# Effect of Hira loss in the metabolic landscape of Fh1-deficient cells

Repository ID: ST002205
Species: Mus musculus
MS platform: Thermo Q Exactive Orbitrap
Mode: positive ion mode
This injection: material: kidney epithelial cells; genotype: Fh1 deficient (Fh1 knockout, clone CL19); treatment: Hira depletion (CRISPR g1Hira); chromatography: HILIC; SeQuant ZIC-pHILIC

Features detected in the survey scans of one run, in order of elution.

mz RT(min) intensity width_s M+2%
214.253 2.56 7.4e5 5 -
256.165 2.56 7.4e5 6 -
193.134 2.56 6.4e5 15 -
190.097 2.56 5.6e5 14 -
230.140 2.56 5.6e5 19 -
156.138 2.56 5.2e5 21 -
168.123 2.56 5.0e5 7 -
211.108 2.56 4.1e5 7 -
98.071 2.56 4.1e5 12 -
260.149 2.56 3.5e5 7 -
227.091 2.56 3.4e5 3 -
404.190 2.56 3.4e5 7 -
149.071 2.56 3.4e5 7 -
302.138 2.56 3.1e5 16 -
208.119 2.56 3.0e5 5 -
155.118 2.56 2.8e5 9 -
211.144 2.56 2.6e5 21 -
294.133 2.56 2.5e5 28 -
140.107 2.56 2.5e5 5 -
300.144 2.56 2.5e5 5 -
283.165 2.56 2.4e5 6 -
299.160 2.56 2.3e5 16 -
139.087 2.56 2.3e5 14 -
320.170 2.56 2.2e5 16 -
164.071 2.56 2.0e5 5 -
172.133 2.56 2.0e5 30 -
380.173 2.58 2.4e6 3 -
134.081 2.58 2.3e6 5 -
147.076 2.58 2.3e6 5 -
215.139 2.58 2.0e6 5 -
232.118 2.58 1.9e6 5 -
394.189 2.58 1.8e6 3 -
86.060 2.58 1.4e6 6 -
336.147 2.58 1.3e6 3 -
226.107 2.58 1.2e6 5 -
122.096 2.58 1.1e6 6 -
170.117 2.58 1.1e6 5 -
157.097 2.58 1.1e6 6 -
244.133 2.58 1.0e6 3 -
198.113 2.58 8.9e5 5 -
127.087 2.58 8.5e5 5 -
161.092 2.58 8.5e5 6 -
309.180 2.58 8.4e5 6 -
172.097 2.58 8.1e5 6 -
261.121 2.58 7.9e5 7 -
318.300 2.58 7.8e5 5 -
144.065 2.58 7.7e5 5 -
169.097 2.58 7.5e5 9 -
213.113 2.58 7.4e5 6 -
193.108 2.58 7.4e5 6 -
183.102 2.58 7.0e5 5 -
267.134 2.58 6.9e5 5 -
260.128 2.58 6.9e5 3 -
295.165 2.58 6.4e5 7 -
154.086 2.58 6.0e5 3 -
284.294 2.58 6.0e5 5 -
180.102 2.58 5.9e5 7 -
314.180 2.58 5.8e5 6 -
206.140 2.58 5.7e5 5 -
240.134 2.58 5.4e5 3 -
224.092 2.58 5.4e5 3 -
209.128 2.58 5.3e5 3 -
242.138 2.58 5.2e5 5 -
116.071 2.58 5.0e5 7 -
208.097 2.58 5.0e5 3 -
224.128 2.58 4.9e5 5 -
227.139 2.58 4.9e5 6 -
136.062 2.58 4.7e5 9 -
188.128 2.58 4.7e5 5 -
217.107 2.58 4.7e5 8 -
281.149 2.58 4.6e5 5 -
180.113 2.58 4.4e5 5 -
246.133 2.58 4.4e5 8 -
100.076 2.58 4.3e5 9 -
168.102 2.58 4.2e5 8 -
422.184 2.58 4.0e5 8 -
156.102 2.58 3.9e5 6 -
152.107 2.58 3.7e5 3 -
97.076 2.58 3.7e5 5 -
223.108 2.58 3.2e5 5 -
181.097 2.58 3.1e5 6 -
216.123 2.58 3.1e5 5 -
153.102 2.58 3.1e5 3 -
169.086 2.58 3.1e5 3 -
196.097 2.58 3.1e5 8 -
214.107 2.58 3.0e5 5 -
290.160 2.58 3.0e5 6 -
174.113 2.58 3.0e5 6 -
240.123 2.58 3.0e5 7 -
318.154 2.58 3.0e5 6 -
170.129 2.58 3.0e5 3 -
111.092 2.58 2.9e5 12 -
308.196 2.58 2.6e5 29 -
208.108 2.58 2.6e5 26 -
186.112 2.58 2.5e5 6 -
143.118 2.58 2.4e5 10 -
94.065 2.58 2.3e5 9 -
278.138 2.58 2.3e5 10 -
406.202 2.60 1.7e6 9 -
113.071 2.60 1.4e6 6 -
